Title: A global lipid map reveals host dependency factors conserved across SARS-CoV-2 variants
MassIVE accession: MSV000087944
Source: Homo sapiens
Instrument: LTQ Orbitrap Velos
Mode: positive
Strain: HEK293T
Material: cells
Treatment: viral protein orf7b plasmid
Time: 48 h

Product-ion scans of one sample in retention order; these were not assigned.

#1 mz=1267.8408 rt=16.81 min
- strong: 664.524, 744.448, 931.757, 985.649, 1040.487, 1041.633, 1096.823, 1097.767, 1135.699, 1250.212

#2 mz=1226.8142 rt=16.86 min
- strong: 1041.606, 1096.891, 1097.662, 1152.988, 1153.701
- weak: 875.538, 931.564, 985.393, 1040.913, 1152.105

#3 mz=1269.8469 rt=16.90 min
- strong: 932.784, 986.569, 1041.746, 1042.648, 1068.877, 1098.356, 1155.811, 1201.753, 1211.518, 1252.939

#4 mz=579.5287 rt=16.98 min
- strong: 239.216, 240.225, 247.260, 248.249, 265.252, 266.251, 267.275, 322.292, 504.662
- weak: 505.564

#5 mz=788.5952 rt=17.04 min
- strong: 184.074
- weak: 148.101, 256.066, 256.950, 324.017, 367.200, 368.203, 435.248, 691.091, 773.386

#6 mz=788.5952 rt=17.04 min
- strong: 603.590, 647.597, 730.503
- weak: 184.055, 368.196, 602.547, 706.466, 729.813, 770.553, 771.525

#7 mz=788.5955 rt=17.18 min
- strong: 184.075, 603.539
- weak: 95.086, 163.929, 207.999, 210.004, 210.979, 265.256, 270.928, 786.900

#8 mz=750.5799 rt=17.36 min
- strong: 183.980, 392.433, 565.649, 609.666, 691.633, 692.696
- weak: 463.362, 617.755, 652.608, 732.654

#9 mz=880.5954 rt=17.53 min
- strong: 184.074, 509.208, 793.479
- weak: 423.332, 465.237, 709.699, 717.559, 846.987, 860.350, 878.380

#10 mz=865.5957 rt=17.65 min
- strong: 679.541, 680.612, 847.722
- weak: 342.296, 624.634, 643.678, 681.254, 777.242, 778.642, 780.975

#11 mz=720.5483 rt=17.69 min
- strong: 184.074, 185.078
- weak: 186.079, 720.547

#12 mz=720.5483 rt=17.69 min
- strong: 183.995, 185.029, 720.551
- weak: 186.020, 596.520, 702.482

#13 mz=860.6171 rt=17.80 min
- strong: 120.967, 207.999, 653.553, 675.535
- weak: 110.022, 146.983, 283.020, 595.472, 674.524, 801.550

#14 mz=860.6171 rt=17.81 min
- strong: 207.948, 603.566, 653.630, 674.598, 675.564, 762.650, 772.602, 773.565, 778.553, 801.586

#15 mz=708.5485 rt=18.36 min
- strong: 184.075, 185.078
- weak: 186.079

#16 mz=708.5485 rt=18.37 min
- strong: 184.056, 185.040
- weak: 186.036

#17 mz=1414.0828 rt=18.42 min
- strong: 706.522, 707.555, 708.551
- weak: 720.518, 721.546, 722.571, 889.645, 890.612, 891.594, 1355.106

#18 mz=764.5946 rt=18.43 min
- strong: 104.108, 184.074, 623.507
- weak: 95.086, 109.101, 339.290, 529.372, 658.971, 746.549

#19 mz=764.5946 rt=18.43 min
- strong: 623.465, 706.554
- weak: 184.019, 579.572, 624.115, 734.575, 746.610

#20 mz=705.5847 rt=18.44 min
- strong: 184.074, 185.078
- weak: 186.079

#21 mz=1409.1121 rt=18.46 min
- strong: 703.615, 706.580, 889.052, 889.659
- weak: 685.631, 704.426, 705.775, 717.587, 720.570, 888.029

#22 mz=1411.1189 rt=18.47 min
- strong: 703.639, 704.681, 705.676, 706.608, 707.622, 708.615, 889.670, 890.701, 891.663
- weak: 721.704

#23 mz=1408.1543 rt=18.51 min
- strong: 703.632, 704.636, 705.613, 886.734, 887.713, 888.717
- weak: 686.706, 717.558, 719.592, 885.629

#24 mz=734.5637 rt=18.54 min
- strong: 184.033, 185.045
- weak: 186.053

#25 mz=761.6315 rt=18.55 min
- strong: 184.173, 523.260, 576.512, 620.712, 621.676, 702.682, 718.640, 719.647, 743.740, 752.393

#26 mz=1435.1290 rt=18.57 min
- strong: 703.612, 732.555, 915.597
- weak: 685.659, 702.588, 717.681, 746.616, 914.264, 916.256

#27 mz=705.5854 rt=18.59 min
- strong: 184.074, 185.078
- weak: 186.079

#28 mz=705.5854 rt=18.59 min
- strong: 184.072, 185.065
- weak: 186.068, 687.578

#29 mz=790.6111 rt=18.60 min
- strong: 184.055, 605.639, 649.574, 732.699
- weak: 262.253, 524.469, 591.731, 604.716, 610.637, 732.007

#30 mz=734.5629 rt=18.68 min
- strong: 184.029, 185.034
- weak: 186.038

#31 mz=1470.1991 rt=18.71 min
- strong: 732.578, 738.722, 915.073, 915.683
- weak: 733.596, 738.045, 746.571, 752.735, 914.190, 916.733

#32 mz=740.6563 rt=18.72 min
- strong: 184.074, 185.078
- weak: 186.079

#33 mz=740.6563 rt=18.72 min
- strong: 184.029, 185.039, 722.675
- weak: 186.029, 599.550, 721.739

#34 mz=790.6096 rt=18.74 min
- strong: 184.084, 605.693, 649.604, 732.585
- weak: 524.426, 591.738

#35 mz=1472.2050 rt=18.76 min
- strong: 732.607, 733.563, 734.529, 738.656, 739.640, 740.641, 915.837, 916.638, 917.598
- weak: 915.089

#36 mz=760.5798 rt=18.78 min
- strong: 184.074, 185.078, 577.566, 701.560
- weak: 146.983, 186.079

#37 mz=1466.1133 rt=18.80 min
- strong: 732.673, 733.621, 734.596
- weak: 732.012, 746.540, 747.610, 748.702, 916.659, 917.631, 1407.247

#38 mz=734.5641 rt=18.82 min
- strong: 184.063, 185.083
- weak: 186.049, 350.399

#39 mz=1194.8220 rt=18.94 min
- strong: 563.280, 619.343, 675.420, 729.251, 731.456, 784.505, 785.348, 840.471, 841.417, 897.146

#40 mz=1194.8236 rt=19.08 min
- strong: 563.230, 619.282, 675.349, 728.210, 729.240, 731.415, 784.714, 785.409, 841.163, 897.210

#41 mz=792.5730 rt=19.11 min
- strong: 606.708, 607.608, 650.650, 651.579
- weak: 184.074, 605.623, 649.629

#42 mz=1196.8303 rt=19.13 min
- strong: 220.179, 563.232, 564.236, 565.236, 620.299, 676.361, 677.362, 731.417, 732.420, 733.419

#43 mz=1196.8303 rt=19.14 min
- strong: 729.378, 730.225, 731.269, 732.395, 785.038, 786.225, 787.227, 842.307, 843.321, 898.304

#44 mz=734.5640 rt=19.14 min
- strong: 184.060, 185.074
- weak: 186.107

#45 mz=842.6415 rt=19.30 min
- strong: 657.755, 784.616
- weak: 184.134, 656.938, 701.640, 741.417, 760.580, 782.648, 783.592, 824.968

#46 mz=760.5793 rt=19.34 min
- strong: 184.030, 185.015
- weak: 185.993, 478.246, 506.219, 701.516, 717.518

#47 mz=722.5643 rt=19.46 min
- strong: 184.075, 185.078
- weak: 186.079, 722.560

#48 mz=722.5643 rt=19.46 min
- strong: 184.070, 185.041
- weak: 186.052, 598.557, 705.445

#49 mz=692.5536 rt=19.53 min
- strong: 184.025, 185.055
- weak: 186.012, 451.316, 452.318

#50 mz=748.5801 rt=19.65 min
- strong: 184.002, 185.001
- weak: 186.008, 624.585

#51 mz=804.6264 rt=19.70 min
- strong: 184.074, 605.551, 619.568
- weak: 95.086, 146.982, 315.923, 380.322, 411.329, 621.493, 663.534

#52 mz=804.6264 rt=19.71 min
- strong: 605.593, 619.614, 663.589, 746.611
- weak: 184.164, 745.570, 761.468

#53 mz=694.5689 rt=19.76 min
- strong: 184.074, 185.078
- weak: 186.079

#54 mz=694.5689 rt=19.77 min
- strong: 184.037, 185.036
- weak: 186.108, 651.514

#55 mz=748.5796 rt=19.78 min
- strong: 184.074, 185.078
- weak: 186.079, 385.276, 748.586

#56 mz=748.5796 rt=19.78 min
- strong: 184.071, 185.076, 364.314, 385.309, 730.571
- weak: 186.066, 266.321, 363.677, 624.621

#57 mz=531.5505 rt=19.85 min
- strong: 271.314, 289.325
- weak: 105.002, 242.252, 259.314, 324.018

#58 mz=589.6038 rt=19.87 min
- strong: 265.260, 513.503, 531.529, 571.644
- weak: 230.103, 329.190, 495.432, 532.317, 535.401, 572.566

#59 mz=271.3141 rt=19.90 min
- strong: 93.079, 149.185, 172.181, 191.239, 239.883, 253.284
- weak: 77.022, 79.089

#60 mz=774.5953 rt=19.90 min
- strong: 184.019, 185.012, 385.255, 390.278
- weak: 186.047, 650.571, 756.535
